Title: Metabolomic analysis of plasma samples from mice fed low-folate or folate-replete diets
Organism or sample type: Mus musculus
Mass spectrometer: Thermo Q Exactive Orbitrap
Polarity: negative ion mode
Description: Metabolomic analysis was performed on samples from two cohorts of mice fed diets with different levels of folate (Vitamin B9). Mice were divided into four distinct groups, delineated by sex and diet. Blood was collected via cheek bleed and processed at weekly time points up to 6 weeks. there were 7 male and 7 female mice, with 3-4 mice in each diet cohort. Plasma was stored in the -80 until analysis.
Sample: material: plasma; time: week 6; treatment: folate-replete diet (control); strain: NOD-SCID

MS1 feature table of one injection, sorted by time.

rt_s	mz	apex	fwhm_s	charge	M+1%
346	114.024	1.9e5	15	-	-
346	192.002	1.6e5	16	-	-
346	71.014	1.5e5	15	-	-
346	825.738	1.1e5	36	-	-
346	193.072	1.0e5	15	-	-
346	211.009	9.9e4	17	-	-
346	130.082	9.8e4	10	-	-
346	235.083	7.2e4	21	-	-
346	130.127	7.1e4	13	-	-
346	262.990	6.8e4	17	-	-
346	134.973	5.3e4	47	-	-
347	136.101	2.4e5	17	-	-
347	289.986	1.7e5	16	-	-
347	173.958	1.3e5	41	-	-
347	282.110	6.1e4	45	-	-
347	148.991	3.8e4	14	-	-
348	177.958	1.0e5	17	-	-
348	182.965	8.8e4	137	-	-
348	146.046	8.6e4	14	-	-
348	260.918	5.0e4	27	-	-
348	300.113	3.8e4	12	-	-
349	187.033	3.4e5	15	-	-
349	89.034	2.4e5	12	-	-
349	133.032	8.8e4	9	-	-
349	203.869	7.5e4	140	-	-
349	867.565	7.3e4	55	-	-
349	283.802	5.6e4	123	-	-
350	258.921	3.8e5	204	-	-
350	117.056	1.2e5	20	-	-
350	194.940	7.5e4	10	-	-
350	233.084	7.0e4	12	-	-
350	320.896	6.2e4	14	-	-
350	77.970	4.0e4	28	-	-
351	114.936	4.5e5	240	-	-
351	200.062	2.1e5	13	-	-
351	107.050	1.2e5	15	-	-
351	141.092	5.5e4	103	-	-
351	185.155	5.1e4	178	-	-
353	73.030	2.1e5	21	-	-
353	206.047	1.7e5	124	-	-
353	243.018	1.5e5	16	-	-
353	167.054	5.5e4	7	-	-
354	89.029	2.9e5	9	-	-
354	247.064	6.8e4	6	-	-
355	122.968	7.2e4	35	-	-
355	355.099	5.3e4	6	-	-
355	150.056	4.5e4	22	-	-
356	205.868	6.2e4	100	-	-
356	826.741	4.8e4	17	-	-
356	134.047	3.7e4	24	-	-
357	89.035	3.9e4	5	-	-
357	166.062	3.6e4	8	-	-
358	251.032	5.0e4	9	-	-
358	216.028	5.0e4	15	-	-
358	282.253	4.9e4	93	-	-
358	186.906	4.9e4	6	-	-
360	146.966	2.2e5	8	-	-
360	159.887	1.5e5	13	-	-
360	273.077	8.2e4	13	-	-
360	100.986	7.7e4	222	-	-
360	161.885	7.5e4	12	-	-
360	245.040	3.7e4	8	-	-
360	822.582	3.6e4	29	-	-
360	99.045	3.6e4	22	-	-
361	150.921	6.7e4	15	-	-
361	215.065	5.9e4	11	-	-
361	279.024	4.5e4	11	-	-
361	895.595	4.4e4	61	-	-
362	235.954	2.2e5	15	-	-
363	313.932	1.6e5	18	-	-
363	352.052	4.6e4	8	-	-
364	384.972	4.4e4	45	-	-
364	444.200	4.4e4	13	-	-
364	166.062	3.8e4	8	-	-
365	130.082	1.1e5	15	-	-
365	248.060	5.8e4	35	-	-
367	456.118	4.4e4	13	-	-
367	219.078	3.8e4	19	-	-
368	334.027	8.4e4	11	-	-
368	130.092	7.8e4	19	-	-
368	235.040	7.3e4	17	-	-
368	311.070	5.0e4	13	-	-
368	130.127	4.7e4	12	-	-
368	340.029	3.5e4	9	-	-
369	289.056	3.7e5	16	1	11
369	116.935	2.3e5	311	-	-
369	136.101	1.7e5	14	-	-
369	304.053	1.5e5	11	-	-
369	330.070	9.9e4	15	-	-
369	181.037	9.7e4	16	-	-
369	368.012	6.9e4	12	-	-
369	305.030	4.7e4	15	-	-
369	124.041	3.7e4	22	-	-
369	450.027	3.7e4	21	-	-
369	293.070	3.5e4	15	-	-
370	130.083	1.2e5	15	-	-
370	169.018	1.1e5	14	-	-
370	130.084	9.6e4	9	-	-
370	178.073	9.6e4	14	-	-
370	329.049	7.4e4	14	-	-
